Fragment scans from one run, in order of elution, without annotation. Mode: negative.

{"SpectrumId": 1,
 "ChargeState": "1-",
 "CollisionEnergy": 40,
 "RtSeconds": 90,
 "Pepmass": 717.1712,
 "peak_list": [[87.008,6738],[110.883,1471],[127.002,1731],[213.004,6557],[218.054,9999],[300.997,2976],[456.925,1786]]}

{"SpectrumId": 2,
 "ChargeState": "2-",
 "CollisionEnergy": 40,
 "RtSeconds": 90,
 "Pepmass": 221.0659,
 "peak_list": [[55.018,1476],[57.034,435],[58.005,331],[59.013,5092],[69.034,308],[71.013,3147],[72.993,522],[73.028,886],[75.008,400],[83.013,3186],[85.028,2414],[87.008,995],[89.023,1110],[92.996,595],[97.029,634],[99.007,844],[101.023,4082],[103.002,1131],[111.045,304],[113.001,375],[113.023,1980],[115.040,331],[117.019,549],[125.024,356],[127.004,545],[129.018,1307],[131.034,1147],[141.020,509],[156.993,251],[159.029,2031],[161.045,1640],[203.021,290],[206.024,409],[216.635,1306],[221.067,9999],[301.003,293]]}

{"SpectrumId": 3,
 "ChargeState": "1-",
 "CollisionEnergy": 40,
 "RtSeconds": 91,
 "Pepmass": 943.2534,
 "peak_list": [[167.992,1667],[203.153,1730],[242.900,1586],[300.972,9999],[301.015,5205],[710.958,3911]]}

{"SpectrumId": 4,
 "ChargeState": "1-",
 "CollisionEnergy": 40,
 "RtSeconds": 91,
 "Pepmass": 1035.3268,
 "peak_list": [[109.074,1033],[162.158,1020],[248.800,939],[300.987,9999],[357.848,1028],[710.956,2373]]}

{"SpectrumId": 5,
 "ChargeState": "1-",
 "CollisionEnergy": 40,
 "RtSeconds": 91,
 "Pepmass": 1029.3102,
 "peak_list": [[153.017,2018],[300.942,2873],[300.997,9999],[301.057,2408],[406.190,2651],[442.219,2252],[525.151,8173]]}

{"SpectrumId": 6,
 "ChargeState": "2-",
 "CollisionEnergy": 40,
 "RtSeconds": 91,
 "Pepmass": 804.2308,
 "peak_list": [[178.597,1024],[214.201,1317],[214.234,9999],[214.257,6962],[214.298,1564],[214.530,1102],[222.116,1261],[301.000,5258],[344.137,1337]]}

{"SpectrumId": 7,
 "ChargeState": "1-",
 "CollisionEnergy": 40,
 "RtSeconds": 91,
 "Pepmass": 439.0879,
 "peak_list": [[78.958,2990],[96.960,4274],[96.969,9999],[300.969,128],[301.011,147],[439.086,704]]}

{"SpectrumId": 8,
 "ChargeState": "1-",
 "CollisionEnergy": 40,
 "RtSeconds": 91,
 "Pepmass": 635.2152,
 "peak_list": [[51.936,783],[113.036,2203],[114.020,2649],[131.045,9999],[195.854,851],[208.874,818],[300.994,7323],[503.170,1870],[569.364,927]]}

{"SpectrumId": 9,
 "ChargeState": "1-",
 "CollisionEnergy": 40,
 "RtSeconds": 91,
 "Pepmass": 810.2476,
 "peak_list": [[114.866,4502],[225.180,4431],[300.994,9999],[613.879,5019]]}

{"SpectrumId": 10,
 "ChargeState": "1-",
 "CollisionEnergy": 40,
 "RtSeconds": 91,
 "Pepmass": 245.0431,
 "peak_list": [[72.992,120],[78.958,5385],[96.968,731],[116.071,262],[129.102,213],[146.183,144],[152.995,7055],[171.006,3012],[180.991,146],[201.124,156],[229.998,147],[245.044,9999]]}

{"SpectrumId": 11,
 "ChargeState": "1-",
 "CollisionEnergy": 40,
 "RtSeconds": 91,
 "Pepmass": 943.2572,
 "peak_list": [[146.843,1753],[149.001,1378],[300.999,9999],[370.720,1387],[411.807,1490],[441.028,1575],[710.626,1861]]}

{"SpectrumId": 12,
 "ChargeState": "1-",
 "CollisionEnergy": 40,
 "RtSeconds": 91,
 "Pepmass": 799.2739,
 "peak_list": [[71.013,1759],[115.004,4965],[133.013,9999],[300.973,3371],[301.024,2746],[446.000,1315],[452.272,1667],[758.427,1385]]}

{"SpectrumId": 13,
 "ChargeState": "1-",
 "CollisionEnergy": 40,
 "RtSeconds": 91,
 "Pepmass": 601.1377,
 "peak_list": [[68.920,153],[78.958,4599],[85.913,178],[96.960,4926],[96.970,9999],[101.000,195],[300.974,184],[301.006,211],[483.192,183],[601.140,1196]]}

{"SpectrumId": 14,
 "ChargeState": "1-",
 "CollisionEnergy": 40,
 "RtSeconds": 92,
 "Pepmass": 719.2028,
 "peak_list": [[80.874,3244],[300.966,7348],[301.006,9999],[339.033,3918],[380.329,5395],[619.329,4350]]}

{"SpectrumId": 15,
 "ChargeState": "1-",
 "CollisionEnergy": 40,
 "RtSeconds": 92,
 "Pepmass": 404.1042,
 "peak_list": [[61.987,9999],[78.959,151],[96.959,1601],[159.196,155],[300.970,350],[301.007,348]]}

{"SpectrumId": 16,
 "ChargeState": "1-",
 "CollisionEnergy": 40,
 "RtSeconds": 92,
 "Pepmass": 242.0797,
 "peak_list": [[78.958,9032],[96.970,128],[152.995,1763],[154.060,168],[168.042,4865],[171.007,411],[185.240,127],[193.935,117],[213.749,496],[213.769,752],[213.790,417],[213.817,166],[242.080,9999]]}

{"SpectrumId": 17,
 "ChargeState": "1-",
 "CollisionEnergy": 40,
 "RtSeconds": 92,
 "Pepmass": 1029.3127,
 "peak_list": [[213.755,7406],[213.775,8241],[213.797,3925],[213.823,1643],[213.850,1861],[213.876,1300],[283.749,1339],[300.951,1355],[300.996,9999],[525.154,4006],[652.368,1169],[710.669,1774]]}

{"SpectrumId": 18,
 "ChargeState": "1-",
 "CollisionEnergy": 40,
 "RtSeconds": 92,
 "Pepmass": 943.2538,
 "peak_list": [[83.951,2956],[107.890,2817],[173.805,3032],[177.221,2912],[300.972,9999],[301.034,4465],[438.897,2986],[462.240,2771],[604.615,3352],[649.837,2993],[669.931,2790],[709.787,2971]]}

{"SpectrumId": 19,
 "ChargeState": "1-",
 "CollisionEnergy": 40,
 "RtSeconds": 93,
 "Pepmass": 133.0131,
 "peak_list": [[50.879,5615],[62.481,9999],[77.419,5288],[81.938,5995],[128.992,5932]]}

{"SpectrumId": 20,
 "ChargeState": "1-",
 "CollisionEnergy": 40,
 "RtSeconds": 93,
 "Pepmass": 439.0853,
 "peak_list": [[78.958,3147],[96.960,5468],[96.969,9999],[215.954,506],[300.977,106],[439.086,751]]}

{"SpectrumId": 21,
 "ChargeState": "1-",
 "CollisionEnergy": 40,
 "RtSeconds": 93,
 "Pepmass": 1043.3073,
 "peak_list": [[213.423,591],[213.445,9999],[239.712,468],[240.520,606],[301.002,2475],[395.650,495],[428.305,489],[539.146,869]]}

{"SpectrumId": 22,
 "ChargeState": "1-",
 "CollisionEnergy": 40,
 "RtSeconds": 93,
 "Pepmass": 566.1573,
 "peak_list": [[61.940,171],[61.987,9999],[146.882,156],[148.059,194],[153.175,153],[214.929,163],[220.244,177],[232.941,161],[254.973,162],[300.988,720],[566.164,373]]}

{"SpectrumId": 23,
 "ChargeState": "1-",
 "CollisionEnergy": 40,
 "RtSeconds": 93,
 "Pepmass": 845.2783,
 "peak_list": [[89.024,1186],[89.053,1121],[281.013,1227],[300.985,9999],[503.171,4497],[670.134,1285],[709.930,2793],[710.058,2003]]}

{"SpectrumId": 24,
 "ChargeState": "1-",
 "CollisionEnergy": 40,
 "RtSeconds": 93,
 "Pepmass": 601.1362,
 "peak_list": [[51.034,144],[68.960,147],[78.958,4184],[79.957,132],[96.960,6489],[96.969,9999],[239.936,148],[266.281,187],[275.215,134],[300.990,1813],[322.813,152],[601.137,997]]}

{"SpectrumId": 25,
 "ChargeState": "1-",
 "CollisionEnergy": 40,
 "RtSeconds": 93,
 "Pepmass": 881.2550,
 "peak_list": [[138.000,1723],[155.968,1789],[300.987,9999],[384.208,1738],[492.402,1680],[504.007,1919],[710.403,3974],[722.253,2093]]}

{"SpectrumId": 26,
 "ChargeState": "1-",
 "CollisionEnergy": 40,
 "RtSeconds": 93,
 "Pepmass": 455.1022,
 "peak_list": [[68.995,1135],[112.984,9999],[123.103,441],[136.930,514],[160.054,424],[214.058,7138],[300.980,1560],[341.114,742]]}

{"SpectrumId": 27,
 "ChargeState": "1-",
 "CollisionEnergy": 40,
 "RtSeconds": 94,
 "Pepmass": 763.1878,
 "peak_list": [[53.044,370],[78.958,6244],[96.960,9999],[96.969,9452],[186.187,422],[300.996,1327],[472.010,385],[554.180,389]]}

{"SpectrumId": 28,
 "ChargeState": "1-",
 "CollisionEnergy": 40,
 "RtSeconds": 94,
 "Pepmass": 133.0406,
 "peak_list": [[53.269,5039],[62.509,9999],[83.577,6430],[85.161,5268],[90.906,5585],[91.965,5698],[115.004,6430]]}

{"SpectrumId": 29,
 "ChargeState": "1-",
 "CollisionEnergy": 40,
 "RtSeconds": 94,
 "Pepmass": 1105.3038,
 "peak_list": [[90.108,1577],[300.934,2434],[300.990,9999],[301.049,2002],[365.446,2195],[431.747,2115],[601.138,2462],[646.199,2340],[647.395,2077],[678.082,2003],[711.481,2859]]}

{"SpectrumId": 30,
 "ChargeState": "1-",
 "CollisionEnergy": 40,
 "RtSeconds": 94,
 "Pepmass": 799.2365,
 "peak_list": [[98.127,915],[115.004,4062],[132.075,989],[133.013,9999],[157.032,827],[295.107,1538],[300.967,2075],[301.008,3139],[604.465,834],[656.770,987],[665.717,1022],[711.712,1014]]}

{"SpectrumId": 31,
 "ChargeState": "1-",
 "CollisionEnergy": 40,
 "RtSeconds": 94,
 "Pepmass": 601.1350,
 "peak_list": [[78.958,4314],[96.960,7245],[96.969,9999],[259.955,224],[301.001,2142],[523.232,251]]}

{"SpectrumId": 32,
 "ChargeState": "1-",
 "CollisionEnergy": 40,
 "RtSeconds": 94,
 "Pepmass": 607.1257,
 "peak_list": [[59.013,3195],[78.958,2756],[102.957,4758],[103.003,9999],[107.930,2168],[123.997,1719],[300.983,9193],[390.953,1940],[409.346,2124]]}

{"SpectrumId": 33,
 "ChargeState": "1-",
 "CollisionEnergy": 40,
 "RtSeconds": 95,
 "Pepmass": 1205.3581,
 "peak_list": [[134.887,1124],[216.124,9999],[239.196,922],[249.141,867],[300.971,1170],[301.003,1626],[517.612,1126],[977.217,1112]]}

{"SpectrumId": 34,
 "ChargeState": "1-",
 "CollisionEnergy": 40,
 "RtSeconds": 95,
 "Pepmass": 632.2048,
 "peak_list": [[69.904,537],[128.034,9999],[300.969,818],[301.003,1011],[503.167,807],[523.845,715]]}

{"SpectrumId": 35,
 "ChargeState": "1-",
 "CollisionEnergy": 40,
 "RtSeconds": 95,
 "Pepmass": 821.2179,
 "peak_list": [[98.020,1811],[115.004,6215],[133.013,9999],[136.985,2654],[300.999,7983],[622.016,2239]]}

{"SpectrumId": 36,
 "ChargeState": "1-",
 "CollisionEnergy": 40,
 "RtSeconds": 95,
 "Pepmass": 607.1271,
 "peak_list": [[59.013,5283],[78.958,4587],[102.956,3132],[103.002,9999],[108.138,1893],[300.972,7045],[301.019,4201]]}

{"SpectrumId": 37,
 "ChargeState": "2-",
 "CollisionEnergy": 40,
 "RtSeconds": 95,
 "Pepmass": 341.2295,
 "peak_list": [[57.034,103],[58.005,118],[59.013,8405],[71.013,4751],[72.993,190],[73.029,119],[83.014,171],[85.028,650],[87.009,394],[89.023,9999],[95.014,378],[95.576,105],[101.023,3388],[113.023,2817],[119.034,4035],[131.034,542],[143.034,890],[149.045,489],[161.031,221],[161.045,1268],[179.056,5995],[215.342,216],[215.381,428],[221.558,136],[221.580,235],[265.939,103],[300.984,209]]}

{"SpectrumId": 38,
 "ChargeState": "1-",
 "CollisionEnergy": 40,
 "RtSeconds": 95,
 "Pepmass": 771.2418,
 "peak_list": [[87.105,1567],[90.086,1592],[97.086,1789],[233.280,1758],[267.072,8627],[301.001,9999],[585.499,1869]]}

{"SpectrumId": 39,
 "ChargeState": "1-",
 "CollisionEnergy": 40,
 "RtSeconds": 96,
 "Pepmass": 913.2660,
 "peak_list": [[214.221,2510],[214.242,9999],[300.971,1238],[565.066,922]]}

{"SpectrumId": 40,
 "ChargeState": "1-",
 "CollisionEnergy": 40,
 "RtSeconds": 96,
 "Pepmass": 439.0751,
 "peak_list": [[78.958,2942],[96.960,7118],[96.969,9999]]}

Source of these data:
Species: Triticum aestivum
MS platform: Thermo Q Exactive HF-X Orbitrap
Sample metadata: strain: Zhoumai 22; material: grain; extract: 80% methanol; method: negative polarity, C18; sample source: wheat grains; cultivar: ZM22
Study: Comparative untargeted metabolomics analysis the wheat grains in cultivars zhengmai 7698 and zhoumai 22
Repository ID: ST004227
